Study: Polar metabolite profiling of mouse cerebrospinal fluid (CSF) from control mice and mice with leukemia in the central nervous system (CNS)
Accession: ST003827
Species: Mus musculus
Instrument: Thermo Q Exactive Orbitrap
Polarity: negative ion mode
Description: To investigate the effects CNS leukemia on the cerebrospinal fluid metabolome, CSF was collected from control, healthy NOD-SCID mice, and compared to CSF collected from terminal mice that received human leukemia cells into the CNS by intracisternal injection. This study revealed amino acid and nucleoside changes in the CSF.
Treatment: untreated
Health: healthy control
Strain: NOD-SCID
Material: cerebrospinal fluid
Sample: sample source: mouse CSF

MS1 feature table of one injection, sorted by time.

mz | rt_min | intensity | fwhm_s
302.052 | 7.34 | 4.5e5 | 17
175.025 | 7.35 | 3.4e6 | 19
126.905 | 7.35 | 1.9e6 | 8
308.071 | 7.35 | 1.6e6 | 17
433.044 | 7.35 | 1.5e6 | 11
425.058 | 7.35 | 1.1e6 | 7
120.061 | 7.35 | 1.1e6 | 6
333.083 | 7.35 | 1.1e6 | 19
215.068 | 7.35 | 1.0e6 | 16
156.030 | 7.35 | 1.0e6 | 8
231.015 | 7.35 | 1.0e6 | 14
273.073 | 7.35 | 9.9e5 | 21
202.072 | 7.35 | 9.2e5 | 29
127.040 | 7.35 | 9.0e5 | 24
349.059 | 7.35 | 8.8e5 | 23
145.051 | 7.35 | 7.4e5 | 11
154.051 | 7.35 | 7.0e5 | 14
196.083 | 7.35 | 6.7e5 | 16
499.094 | 7.35 | 6.6e5 | 10
270.062 | 7.35 | 6.3e5 | 22
303.084 | 7.35 | 6.0e5 | 7
373.023 | 7.35 | 5.6e5 | 10
260.078 | 7.35 | 5.4e5 | 5
534.078 | 7.35 | 5.3e5 | 5
467.069 | 7.35 | 4.8e5 | 10
166.072 | 7.37 | 4.7e6 | 14
360.027 | 7.37 | 4.1e6 | 11
390.037 | 7.37 | 3.0e6 | 9
271.046 | 7.37 | 1.7e6 | 23
152.996 | 7.37 | 1.7e6 | 13
120.061 | 7.37 | 1.5e6 | 13
73.029 | 7.37 | 1.2e6 | 48
190.072 | 7.37 | 1.1e6 | 17
221.067 | 7.37 | 1.0e6 | 10
334.078 | 7.37 | 8.8e5 | 17
246.034 | 7.37 | 7.5e5 | 17
218.067 | 7.37 | 7.2e5 | 22
234.099 | 7.37 | 5.8e5 | 19
455.069 | 7.37 | 5.5e5 | 6
242.067 | 7.37 | 5.4e5 | 6
358.079 | 7.37 | 5.2e5 | 16
346.079 | 7.37 | 5.0e5 | 8
290.088 | 7.37 | 4.6e5 | 13
320.080 | 7.39 | 2.2e6 | 10
384.051 | 7.39 | 9.2e5 | 8
227.068 | 7.39 | 5.5e5 | 8
406.044 | 7.39 | 5.4e5 | 16
311.041 | 7.39 | 4.8e5 | 11
361.078 | 7.40 | 5.2e6 | 16
171.041 | 7.40 | 4.7e6 | 14
87.009 | 7.40 | 3.7e6 | 48
345.047 | 7.40 | 3.3e6 | 22
241.036 | 7.40 | 3.3e6 | 13
160.025 | 7.40 | 2.7e6 | 24
264.073 | 7.40 | 2.5e6 | 21
317.052 | 7.40 | 2.2e6 | 20
343.068 | 7.40 | 2.0e6 | 21
391.089 | 7.40 | 1.8e6 | 14
360.066 | 7.40 | 1.7e6 | 13
350.082 | 7.40 | 1.4e6 | 19
114.056 | 7.40 | 1.4e6 | 13
124.040 | 7.40 | 1.3e6 | 76
173.057 | 7.40 | 1.3e6 | 14
243.015 | 7.40 | 1.2e6 | 17
130.999 | 7.40 | 1.2e6 | 19
246.062 | 7.40 | 1.2e6 | 14
503.049 | 7.40 | 1.2e6 | 10
321.083 | 7.40 | 1.1e6 | 12
407.084 | 7.40 | 1.1e6 | 19
369.047 | 7.40 | 9.9e5 | 19
228.052 | 7.40 | 9.1e5 | 14
319.988 | 7.40 | 8.2e5 | 10
223.025 | 7.40 | 8.0e5 | 26
464.122 | 7.40 | 6.6e5 | 5
330.084 | 7.40 | 6.4e5 | 11
401.073 | 7.40 | 5.5e5 | 8
318.083 | 7.40 | 5.4e5 | 10
319.083 | 7.40 | 5.1e5 | 10
272.078 | 7.40 | 4.9e5 | 10
240.023 | 7.40 | 4.7e5 | 6
312.037 | 7.40 | 4.7e5 | 6
276.073 | 7.42 | 7.2e5 | 25
159.030 | 7.43 | 4.3e6 | 16
259.046 | 7.43 | 2.8e6 | 26
431.064 | 7.43 | 2.1e6 | 13
245.078 | 7.43 | 1.9e6 | 13
377.073 | 7.43 | 1.7e6 | 25
140.035 | 7.43 | 1.7e6 | 41
192.088 | 7.43 | 1.7e6 | 13
201.052 | 7.43 | 1.5e6 | 11
299.041 | 7.43 | 1.5e6 | 21
249.126 | 7.43 | 1.5e6 | 13
132.030 | 7.43 | 1.4e6 | 25
204.023 | 7.43 | 1.4e6 | 21
347.063 | 7.43 | 1.2e6 | 22
321.047 | 7.43 | 1.2e6 | 15
221.030 | 7.43 | 1.2e6 | 28
196.025 | 7.43 | 1.1e6 | 10
104.035 | 7.43 | 1.0e6 | 13
244.046 | 7.43 | 9.5e5 | 16
186.077 | 7.43 | 8.7e5 | 11
118.051 | 7.43 | 8.4e5 | 13
176.020 | 7.43 | 8.3e5 | 21
139.040 | 7.43 | 8.2e5 | 17
232.083 | 7.43 | 8.2e5 | 10
393.105 | 7.43 | 7.8e5 | 6
460.901 | 7.43 | 7.8e5 | 10
399.058 | 7.43 | 7.7e5 | 12
255.051 | 7.43 | 7.5e5 | 10
253.036 | 7.43 | 7.5e5 | 8
390.105 | 7.43 | 6.1e5 | 21
318.047 | 7.43 | 4.5e5 | 11
291.036 | 7.45 | 4.1e6 | 14
229.035 | 7.45 | 2.9e6 | 25
419.084 | 7.45 | 1.3e6 | 17
290.052 | 7.45 | 4.8e5 | 13
165.041 | 7.45 | 5.0e6 | 19
461.075 | 7.45 | 4.8e6 | 11
146.063 | 7.45 | 4.7e6 | 17
201.041 | 7.45 | 4.6e6 | 32
453.089 | 7.45 | 2.6e6 | 12
125.024 | 7.45 | 2.0e6 | 25
237.062 | 7.45 | 1.8e6 | 14
153.019 | 7.45 | 1.7e6 | 24
272.041 | 7.45 | 1.6e6 | 11
212.114 | 7.45 | 1.5e6 | 14
298.057 | 7.45 | 1.4e6 | 13
216.052 | 7.45 | 1.3e6 | 14
363.094 | 7.45 | 1.3e6 | 10
262.057 | 7.45 | 1.2e6 | 14
172.062 | 7.45 | 1.1e6 | 22
345.083 | 7.45 | 1.1e6 | 14
170.046 | 7.45 | 1.1e6 | 46
225.041 | 7.45 | 1.0e6 | 27
279.072 | 7.45 | 9.9e5 | 12
185.046 | 7.45 | 8.6e5 | 29
417.068 | 7.45 | 7.8e5 | 11
168.030 | 7.45 | 7.7e5 | 21
195.030 | 7.45 | 7.6e5 | 11
112.040 | 7.45 | 7.2e5 | 19
292.085 | 7.45 | 7.1e5 | 14
346.050 | 7.45 | 7.0e5 | 11
212.057 | 7.45 | 6.9e5 | 21
261.026 | 7.45 | 6.9e5 | 21
281.052 | 7.45 | 6.4e5 | 8
403.053 | 7.45 | 6.2e5 | 5
251.041 | 7.45 | 6.1e5 | 13
233.067 | 7.45 | 6.1e5 | 11
237.125 | 7.45 | 6.1e5 | 14
337.078 | 7.45 | 6.0e5 | 5
167.035 | 7.45 | 6.0e5 | 11
109.029 | 7.45 | 5.9e5 | 14
197.003 | 7.45 | 5.9e5 | 8
465.089 | 7.45 | 5.7e5 | 11
222.062 | 7.45 | 5.6e5 | 10
475.054 | 7.45 | 5.3e5 | 14
278.013 | 7.45 | 4.8e5 | 10
371.063 | 7.47 | 7.8e5 | 13
88.040 | 7.48 | 5.2e6 | 17
247.046 | 7.48 | 4.7e6 | 19
219.051 | 7.48 | 3.9e6 | 14
239.020 | 7.48 | 3.6e6 | 13
162.023 | 7.48 | 3.5e6 | 17
120.062 | 7.48 | 2.9e6 | 17
141.019 | 7.48 | 2.8e6 | 25
389.073 | 7.48 | 2.7e6 | 25
243.051 | 7.48 | 2.5e6 | 15
373.079 | 7.48 | 2.3e6 | 14
375.058 | 7.48 | 2.1e6 | 19
423.079 | 7.48 | 2.0e6 | 15
390.122 | 7.48 | 1.9e6 | 11
343.031 | 7.48 | 1.7e6 | 11
142.051 | 7.48 | 1.3e6 | 70
460.078 | 7.48 | 1.2e6 | 10
335.098 | 7.48 | 1.1e6 | 11
454.009 | 7.48 | 1.1e6 | 11
248.078 | 7.48 | 1.1e6 | 10
157.051 | 7.48 | 1.1e6 | 13
220.046 | 7.48 | 8.7e5 | 10
98.025 | 7.48 | 8.4e5 | 24
230.067 | 7.48 | 7.9e5 | 21
263.077 | 7.48 | 7.6e5 | 13
288.073 | 7.48 | 7.1e5 | 16
432.084 | 7.48 | 7.0e5 | 10
573.092 | 7.48 | 6.6e5 | 10
320.063 | 7.48 | 6.5e5 | 11
530.120 | 7.48 | 6.1e5 | 10
409.100 | 7.48 | 5.8e5 | 13
328.068 | 7.48 | 5.1e5 | 11
447.079 | 7.48 | 4.6e5 | 6
327.036 | 7.50 | 1.3e6 | 14
138.002 | 7.51 | 1.8e6 | 40
380.987 | 7.51 | 1.6e6 | 39
144.030 | 7.51 | 1.6e6 | 36
145.067 | 7.51 | 1.2e6 | 17
422.112 | 7.51 | 1.1e6 | 8
137.024 | 7.51 | 8.5e5 | 33
108.045 | 7.51 | 7.0e5 | 10
287.058 | 7.51 | 6.2e5 | 17
240.052 | 7.51 | 5.8e5 | 14
533.096 | 7.51 | 5.5e5 | 10
292.040 | 7.51 | 4.9e5 | 13
388.090 | 7.51 | 4.6e5 | 10
545.095 | 7.51 | 4.5e5 | 5
433.080 | 7.52 | 2.6e6 | 11
535.112 | 7.52 | 4.6e5 | 8
350.976 | 7.53 | 5.5e6 | 5
229.987 | 7.53 | 4.3e6 | 4
181.992 | 7.53 | 4.0e6 | 48
493.065 | 7.53 | 3.6e6 | 13
199.025 | 7.53 | 3.3e6 | 38
276.988 | 7.53 | 2.8e6 | 5
426.938 | 7.53 | 2.3e6 | 5
520.964 | 7.53 | 2.3e6 | 5
362.993 | 7.53 | 2.2e6 | 3
260.993 | 7.53 | 2.1e6 | 4
531.117 | 7.53 | 2.1e6 | 9
586.993 | 7.53 | 1.7e6 | 5
275.013 | 7.53 | 1.6e6 | 3
163.061 | 7.53 | 1.6e6 | 71
321.985 | 7.53 | 1.5e6 | 4
416.947 | 7.53 | 1.5e6 | 4
286.057 | 7.53 | 1.3e6 | 15
458.903 | 7.53 | 1.2e6 | 15
200.057 | 7.53 | 1.1e6 | 19
405.068 | 7.53 | 1.0e6 | 20
492.068 | 7.53 | 9.9e5 | 9
120.031 | 7.53 | 9.3e5 | 16
273.025 | 7.53 | 8.5e5 | 17
463.091 | 7.53 | 6.4e5 | 16
398.957 | 7.53 | 6.3e5 | 6
598.993 | 7.53 | 6.1e5 | 5
176.057 | 7.53 | 6.0e5 | 6
454.093 | 7.53 | 4.6e5 | 10
419.101 | 7.53 | 4.5e5 | 5
323.079 | 7.53 | 4.5e5 | 10
291.073 | 7.55 | 4.4e6 | 16
465.070 | 7.55 | 1.3e6 | 11
453.106 | 7.55 | 5.3e5 | 6
190.094 | 7.56 | 5.4e6 | 14
180.067 | 7.56 | 4.9e6 | 14
206.031 | 7.56 | 3.6e6 | 51
562.111 | 7.56 | 1.8e6 | 11
155.035 | 7.56 | 1.7e6 | 40
183.030 | 7.56 | 1.5e6 | 32
233.083 | 7.56 | 1.3e6 | 13
102.020 | 7.56 | 1.2e6 | 13
154.051 | 7.56 | 7.8e5 | 13
521.096 | 7.56 | 6.1e5 | 21
317.975 | 7.56 | 6.0e5 | 11
100.004 | 7.56 | 5.8e5 | 6
238.093 | 7.56 | 5.4e5 | 10
374.079 | 7.59 | 2.9e6 | 13
120.063 | 7.59 | 1.5e6 | 10
297.047 | 7.59 | 1.5e6 | 9
265.074 | 7.59 | 1.3e6 | 5
185.057 | 7.59 | 1.3e6 | 22
255.036 | 7.59 | 1.1e6 | 7
204.088 | 7.59 | 1.0e6 | 22
166.054 | 7.59 | 1.0e6 | 63
261.073 | 7.59 | 9.1e5 | 13
160.062 | 7.59 | 8.7e5 | 38
148.062 | 7.59 | 8.7e5 | 25
425.095 | 7.59 | 5.8e5 | 13
144.067 | 7.59 | 5.7e5 | 8
494.068 | 7.59 | 5.3e5 | 14
126.056 | 7.59 | 4.9e5 | 11
468.100 | 7.59 | 4.5e5 | 5
288.053 | 7.59 | 4.4e5 | 5
350.976 | 7.61 | 4.8e6 | 3
276.987 | 7.61 | 4.3e6 | 3
152.989 | 7.61 | 4.0e6 | 11
520.964 | 7.61 | 3.2e6 | 5
689.028 | 7.61 | 2.9e6 | 3
426.938 | 7.61 | 2.8e6 | 3
260.993 | 7.61 | 2.6e6 | 4
321.985 | 7.61 | 2.1e6 | 5
277.996 | 7.61 | 2.1e6 | 5
595.097 | 7.61 | 1.5e6 | 17
449.075 | 7.61 | 1.3e6 | 34
273.977 | 7.61 | 1.2e6 | 6
416.948 | 7.61 | 9.5e5 | 5
188.025 | 7.61 | 8.3e5 | 14
188.101 | 7.61 | 7.0e5 | 13
105.012 | 7.61 | 6.8e5 | 17
625.951 | 7.61 | 5.1e5 | 13
451.091 | 7.61 | 4.5e5 | 10
234.079 | 7.64 | 4.4e6 | 12
406.069 | 7.64 | 3.4e6 | 27
189.021 | 7.64 | 3.4e6 | 24
587.112 | 7.64 | 2.8e6 | 17
104.991 | 7.64 | 2.0e6 | 22
120.071 | 7.64 | 1.3e6 | 13
234.992 | 7.64 | 1.3e6 | 10
232.051 | 7.64 | 1.0e6 | 13
120.038 | 7.64 | 6.8e5 | 8
105.007 | 7.64 | 5.7e5 | 14
441.035 | 7.64 | 4.8e5 | 11
130.015 | 7.66 | 4.4e6 | 6
130.999 | 7.66 | 5.5e5 | 19
207.030 | 7.66 | 4.4e5 | 8
105.016 | 7.69 | 5.2e6 | 8
221.036 | 7.69 | 5.0e6 | 23
341.019 | 7.69 | 3.0e6 | 10
105.048 | 7.69 | 2.1e6 | 11
219.023 | 7.69 | 1.9e6 | 22
104.989 | 7.69 | 1.4e6 | 10
423.025 | 7.69 | 1.2e6 | 12
226.018 | 7.69 | 1.2e6 | 40
333.064 | 7.69 | 9.0e5 | 22
105.026 | 7.69 | 7.6e5 | 10
350.976 | 7.71 | 3.0e6 | 3
689.028 | 7.71 | 1.7e6 | 4
426.938 | 7.71 | 1.2e6 | 4
276.988 | 7.71 | 1.2e6 | 3
229.987 | 7.71 | 1.0e6 | 3
260.993 | 7.71 | 9.9e5 | 4
321.985 | 7.71 | 8.1e5 | 5
416.948 | 7.71 | 7.0e5 | 6
277.996 | 7.71 | 4.8e5 | 4
214.036 | 7.72 | 2.1e6 | 21
120.071 | 7.72 | 9.2e5 | 11
142.015 | 7.72 | 7.9e5 | 22
73.029 | 7.72 | 6.4e5 | 17
197.003 | 7.72 | 5.6e5 | 11
102.056 | 7.72 | 4.7e5 | 10
508.076 | 7.74 | 7.0e5 | 22
593.118 | 7.74 | 6.7e5 | 9
105.031 | 7.74 | 6.5e5 | 10
219.118 | 7.74 | 5.9e5 | 11
199.991 | 7.74 | 5.5e5 | 8
255.233 | 7.74 | 5.1e5 | 5
409.069 | 7.74 | 5.0e5 | 8
398.058 | 7.74 | 4.6e5 | 10
174.077 | 7.77 | 2.3e6 | 63
105.048 | 7.77 | 1.9e6 | 10
396.971 | 7.77 | 1.3e6 | 13
285.026 | 7.77 | 1.1e6 | 6
153.067 | 7.77 | 9.3e5 | 67
476.086 | 7.77 | 9.1e5 | 10
316.068 | 7.77 | 7.1e5 | 19
503.085 | 7.77 | 5.8e5 | 16
254.999 | 7.77 | 5.4e5 | 13
464.087 | 7.77 | 5.1e5 | 21
435.095 | 7.77 | 5.0e5 | 6
381.990 | 7.77 | 4.9e5 | 5
460.093 | 7.77 | 4.7e5 | 5
162.013 | 7.77 | 4.7e5 | 6
127.004 | 7.80 | 2.1e6 | 13
425.058 | 7.80 | 7.3e5 | 16
208.993 | 7.80 | 5.9e5 | 25
486.111 | 7.80 | 5.3e5 | 11
118.051 | 7.80 | 4.7e5 | 10
233.030 | 7.82 | 5.5e6 | 18
306.064 | 7.82 | 2.4e6 | 19
219.043 | 7.82 | 1.5e6 | 6
186.041 | 7.82 | 1.1e6 | 52
132.030 | 7.82 | 6.8e5 | 32
112.040 | 7.82 | 6.5e5 | 19
491.085 | 7.82 | 6.0e5 | 22
164.028 | 7.82 | 4.7e5 | 8
107.024 | 7.85 | 5.5e6 | 13
259.985 | 7.85 | 2.1e6 | 4
80.965 | 7.85 | 2.0e6 | 67
269.031 | 7.85 | 1.1e6 | 22
118.015 | 7.85 | 9.6e5 | 27
104.035 | 7.85 | 7.4e5 | 16
485.127 | 7.85 | 6.2e5 | 12
132.996 | 7.85 | 6.1e5 | 30
189.041 | 7.85 | 6.0e5 | 10
527.089 | 7.85 | 5.4e5 | 16
193.072 | 7.85 | 5.2e5 | 6
120.038 | 7.85 | 5.0e5 | 6
154.051 | 7.85 | 4.9e5 | 10
218.944 | 7.85 | 4.8e5 | 6
223.046 | 7.85 | 4.7e5 | 13
347.043 | 7.87 | 1.3e6 | 14
105.023 | 7.88 | 4.2e6 | 17
170.997 | 7.88 | 1.8e6 | 13
286.920 | 7.88 | 1.3e6 | 22
294.083 | 7.88 | 1.1e6 | 16
131.016 | 7.88 | 1.0e6 | 30
301.057 | 7.88 | 9.5e5 | 21
517.065 | 7.88 | 8.4e5 | 16
151.996 | 7.88 | 8.0e5 | 10
92.043 | 7.88 | 7.7e5 | 46
219.017 | 7.88 | 6.3e5 | 6
330.036 | 7.88 | 6.1e5 | 9
408.096 | 7.88 | 5.9e5 | 19
157.014 | 7.88 | 4.7e5 | 10
417.049 | 7.90 | 7.2e5 | 32
219.021 | 7.90 | 2.2e6 | 22
319.048 | 7.90 | 1.5e6 | 22
481.101 | 7.90 | 1.3e6 | 15
262.057 | 7.90 | 1.3e6 | 10
170.010 | 7.90 | 1.3e6 | 29
330.980 | 7.90 | 1.0e6 | 11
345.064 | 7.90 | 7.5e5 | 13
320.044 | 7.93 | 4.9e6 | 21
329.033 | 7.93 | 4.1e6 | 15
